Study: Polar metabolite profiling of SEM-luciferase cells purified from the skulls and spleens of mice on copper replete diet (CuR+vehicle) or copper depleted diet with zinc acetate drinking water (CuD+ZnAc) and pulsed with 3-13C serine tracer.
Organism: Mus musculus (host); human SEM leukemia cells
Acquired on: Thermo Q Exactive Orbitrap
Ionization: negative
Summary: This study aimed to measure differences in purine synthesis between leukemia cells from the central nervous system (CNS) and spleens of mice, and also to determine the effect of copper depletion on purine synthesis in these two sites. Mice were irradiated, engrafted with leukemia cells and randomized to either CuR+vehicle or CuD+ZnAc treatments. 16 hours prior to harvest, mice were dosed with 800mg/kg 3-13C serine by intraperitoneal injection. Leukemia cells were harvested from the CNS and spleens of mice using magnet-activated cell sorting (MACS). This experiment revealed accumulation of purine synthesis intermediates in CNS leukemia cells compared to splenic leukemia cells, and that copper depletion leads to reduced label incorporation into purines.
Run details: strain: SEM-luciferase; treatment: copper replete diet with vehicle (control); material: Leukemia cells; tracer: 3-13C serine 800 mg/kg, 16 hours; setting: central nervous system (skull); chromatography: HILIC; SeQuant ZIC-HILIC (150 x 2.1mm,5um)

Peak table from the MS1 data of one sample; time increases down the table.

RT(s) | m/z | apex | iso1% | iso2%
869 | 160.026 | 8.3e4 | - | -
871 | 134.895 | 4.5e5 | - | -
871 | 259.047 | 2.4e5 | - | -
872 | 112.938 | 1.9e5 | - | -
872 | 196.904 | 8.5e4 | - | -
873 | 116.929 | 1.6e6 | - | -
873 | 195.906 | 3.1e5 | - | -
873 | 277.057 | 2.3e5 | - | -
873 | 136.892 | 1.6e5 | - | -
873 | 272.985 | 9.2e4 | - | -
874 | 194.906 | 2.0e6 | - | -
874 | 175.018 | 1.3e5 | - | -
874 | 231.973 | 9.1e4 | - | -
875 | 325.912 | 1.5e5 | - | -
875 | 169.015 | 1.3e5 | - | -
875 | 309.917 | 9.6e4 | - | -
876 | 290.946 | 1.1e5 | - | -
878 | 101.025 | 2.0e6 | - | -
878 | 229.977 | 1.6e6 | 7 | -
878 | 117.929 | 1.9e5 | - | -
878 | 243.180 | 8.5e4 | - | -
879 | 127.004 | 1.6e6 | - | -
879 | 185.987 | 6.4e5 | - | -
879 | 396.972 | 1.4e5 | - | -
881 | 187.121 | 1.4e5 | - | -
882 | 193.062 | 8.4e4 | - | -
882 | 155.989 | 7.9e4 | - | -
883 | 114.935 | 9.5e4 | - | -
886 | 197.997 | 1.3e5 | - | -
887 | 116.929 | 1.5e6 | - | -
887 | 381.971 | 2.2e5 | - | -
887 | 357.468 | 1.3e5 | - | -
887 | 114.937 | 8.4e4 | - | -
887 | 341.197 | 8.0e4 | - | -
889 | 273.884 | 1.2e5 | - | -
892 | 125.900 | 2.2e5 | - | -
892 | 197.959 | 9.5e4 | - | -
893 | 272.884 | 4.6e5 | - | -
893 | 373.043 | 2.2e5 | - | -
893 | 356.027 | 1.1e5 | - | -
893 | 299.881 | 8.2e4 | - | -
895 | 125.900 | 2.3e5 | - | -
895 | 293.140 | 1.1e5 | - | -
896 | 116.929 | 1.4e6 | - | -
898 | 101.025 | 1.7e6 | - | -
898 | 80.965 | 1.5e6 | - | -
901 | 254.016 | 6.4e5 | - | -
901 | 298.915 | 9.7e4 | - | -
902 | 254.982 | 9.6e5 | 7 | -
905 | 112.988 | 4.4e5 | - | -
908 | 129.020 | 3.7e6 | - | -
908 | 80.965 | 1.5e6 | - | -
908 | 105.020 | 1.2e6 | - | -
908 | 369.005 | 1.3e5 | - | -
909 | 127.004 | 1.3e6 | - | -
909 | 311.881 | 2.5e5 | - | -
909 | 313.879 | 1.7e5 | - | -
909 | 153.992 | 8.9e4 | - | -
911 | 101.025 | 1.9e6 | - | -
911 | 94.984 | 1.0e5 | - | -
911 | 229.995 | 8.9e4 | - | -
911 | 154.004 | 8.4e4 | - | -
912 | 96.970 | 1.7e6 | - | -
912 | 428.952 | 1.2e5 | - | -
913 | 127.004 | 1.4e6 | - | -
913 | 427.960 | 2.0e5 | - | -
913 | 178.015 | 9.5e4 | - | -
913 | 271.229 | 9.0e4 | - | -
915 | 112.988 | 4.1e5 | - | -
915 | 378.989 | 4.0e5 | - | -
917 | 96.970 | 1.6e6 | - | -
917 | 432.943 | 2.8e5 | - | -
917 | 197.997 | 1.1e5 | - | -
917 | 197.980 | 1.1e5 | - | -
917 | 220.147 | 8.4e4 | - | -
918 | 426.956 | 1.3e6 | - | -
918 | 322.981 | 4.8e5 | - | -
918 | 168.984 | 3.4e5 | - | -
918 | 410.990 | 3.3e5 | - | -
918 | 167.976 | 2.9e5 | - | -
918 | 510.887 | 1.9e5 | - | -
918 | 454.925 | 1.3e5 | - | -
918 | 275.980 | 9.0e4 | - | -
918 | 211.967 | 8.9e4 | - | -
919 | 129.020 | 3.6e6 | - | -
919 | 101.025 | 1.9e6 | - | -
919 | 125.900 | 1.9e5 | - | -
919 | 410.998 | 1.2e5 | - | -
919 | 216.982 | 1.2e5 | - | -
919 | 215.986 | 9.8e4 | - | -
919 | 196.026 | 9.4e4 | - | -
919 | 319.970 | 8.7e4 | - | -
919 | 186.041 | 8.6e4 | - | -
920 | 80.965 | 1.4e6 | - | -
920 | 212.974 | 2.7e5 | - | -
920 | 201.982 | 8.7e4 | - | -
920 | 150.002 | 7.9e4 | - | -
921 | 366.971 | 5.4e5 | 15 | -
921 | 118.023 | 8.8e4 | - | -
921 | 155.072 | 7.9e4 | - | -
922 | 112.988 | 4.2e5 | - | -
922 | 183.971 | 1.6e5 | - | -
922 | 105.976 | 9.8e4 | - | -
922 | 102.742 | 9.0e4 | - | -
922 | 155.035 | 8.0e4 | - | -
924 | 204.977 | 8.9e4 | - | -
924 | 292.983 | 8.7e4 | - | -
924 | 169.099 | 7.8e4 | - | -
925 | 125.900 | 1.4e5 | - | -
926 | 276.933 | 9.6e4 | - | -
927 | 268.047 | 1.1e5 | - | -
927 | 210.041 | 9.0e4 | - | -
927 | 165.031 | 7.8e4 | - | -
929 | 129.020 | 3.6e6 | - | -
929 | 225.041 | 8.7e4 | - | -
933 | 444.949 | 4.5e5 | 21 | -
933 | 365.995 | 1.7e5 | - | -
933 | 383.970 | 1.7e5 | - | -
934 | 112.988 | 4.1e5 | - | -
934 | 229.000 | 1.5e5 | - | -
934 | 396.972 | 1.3e5 | - | -
934 | 235.171 | 7.7e4 | - | -
935 | 101.025 | 1.7e6 | - | -
935 | 335.009 | 3.9e5 | 13 | -
935 | 184.992 | 3.8e5 | - | -
935 | 245.954 | 2.9e5 | - | -
935 | 175.032 | 1.1e5 | - | -
935 | 94.984 | 8.2e4 | - | -
937 | 141.002 | 1.4e6 | 8 | -
937 | 382.966 | 1.1e6 | - | -
937 | 110.025 | 1.0e6 | - | -
937 | 125.900 | 1.5e5 | - | -
937 | 384.962 | 9.7e4 | - | -
937 | 241.036 | 8.3e4 | - | -
939 | 367.053 | 2.5e5 | - | -
939 | 238.021 | 1.7e5 | - | -
939 | 231.993 | 1.6e5 | - | -
940 | 225.005 | 2.7e5 | - | -
940 | 351.004 | 8.5e4 | - | -
942 | 271.988 | 4.6e5 | - | -
942 | 150.056 | 7.8e4 | - | -
946 | 175.033 | 1.5e5 | - | -
946 | 444.967 | 1.3e5 | - | -
946 | 408.005 | 1.3e5 | - | -
947 | 175.018 | 1.8e5 | - | -
947 | 125.901 | 1.8e5 | - | -
948 | 197.997 | 1.2e5 | - | -
949 | 123.999 | 1.2e6 | - | -
951 | 395.951 | 1.6e5 | - | -
951 | 192.912 | 1.3e5 | - | -
951 | 365.010 | 1.0e5 | - | -
953 | 389.978 | 1.1e5 | - | -
954 | 80.965 | 1.4e6 | - | -
955 | 112.988 | 4.2e5 | - | -
958 | 288.951 | 1.9e5 | - | -
959 | 779.964 | 1.2e5 | - | -
961 | 89.025 | 1.2e6 | - | -
961 | 389.477 | 2.8e5 | - | -
965 | 127.004 | 1.4e6 | - | -
965 | 125.900 | 1.4e5 | - | -
968 | 197.997 | 1.1e5 | - | -
971 | 80.965 | 1.5e6 | - | -
971 | 89.025 | 1.0e6 | - | -
971 | 112.988 | 4.4e5 | - | -
972 | 258.922 | 1.7e5 | - | -
972 | 231.975 | 1.7e5 | - | -
972 | 125.900 | 1.7e5 | - | -
973 | 219.176 | 8.0e4 | - | -
974 | 353.976 | 2.1e5 | - | -
975 | 175.018 | 1.3e5 | - | -
975 | 197.997 | 1.0e5 | - | -
975 | 405.033 | 9.4e4 | - | -
977 | 570.999 | 1.0e5 | - | -
977 | 309.986 | 9.9e4 | - | -
978 | 197.980 | 9.5e4 | - | -
978 | 186.114 | 7.9e4 | - | -
980 | 261.967 | 3.1e5 | - | -
980 | 125.901 | 1.9e5 | - | -
981 | 101.025 | 1.8e6 | - | -
981 | 127.004 | 1.3e6 | - | -
981 | 105.020 | 1.1e6 | - | -
981 | 381.989 | 5.6e5 | 19 | -
981 | 175.032 | 1.0e5 | - | -
988 | 129.020 | 3.2e6 | - | -
990 | 313.932 | 2.2e5 | - | -
991 | 101.025 | 1.5e6 | - | -
991 | 406.904 | 1.2e5 | - | -
992 | 96.970 | 1.6e6 | - | -
992 | 112.988 | 4.2e5 | - | -
992 | 125.900 | 1.8e5 | - | -
992 | 210.932 | 9.1e4 | - | -
993 | 235.954 | 2.9e5 | - | -
993 | 208.935 | 1.6e5 | - | -
993 | 199.025 | 7.7e4 | - | -
995 | 129.020 | 3.4e6 | - | -
995 | 101.025 | 1.8e6 | - | -
998 | 125.900 | 2.1e5 | - | -
999 | 80.965 | 1.5e6 | - | -
999 | 328.926 | 2.0e5 | - | -
999 | 134.865 | 1.5e5 | - | -
1001 | 112.988 | 3.6e5 | - | -
1001 | 314.887 | 9.8e4 | - | -
1003 | 362.994 | 1.1e6 | - | -
1003 | 275.014 | 1.0e6 | 10 | -
1003 | 426.939 | 9.8e5 | - | -
1003 | 394.993 | 8.3e4 | - | -
1005 | 127.004 | 1.2e6 | - | -
1008 | 101.025 | 1.5e6 | - | -
1008 | 401.961 | 9.7e4 | - | -
1010 | 112.988 | 3.7e5 | - | -
1012 | 127.004 | 1.1e6 | - | -
1014 | 96.970 | 1.4e6 | - | -
1014 | 197.980 | 1.1e5 | - | -
1014 | 94.983 | 1.1e5 | - | -
1016 | 132.868 | 2.6e5 | - | -
1018 | 80.965 | 1.4e6 | - | -
1021 | 125.900 | 2.3e5 | - | -
1030 | 125.900 | 1.9e5 | - | -
1035 | 127.004 | 1.0e6 | - | -
1036 | 112.988 | 3.6e5 | - | -
1042 | 135.030 | 3.7e6 | - | -
1042 | 127.004 | 1.0e6 | - | -
1043 | 110.025 | 8.1e5 | - | -
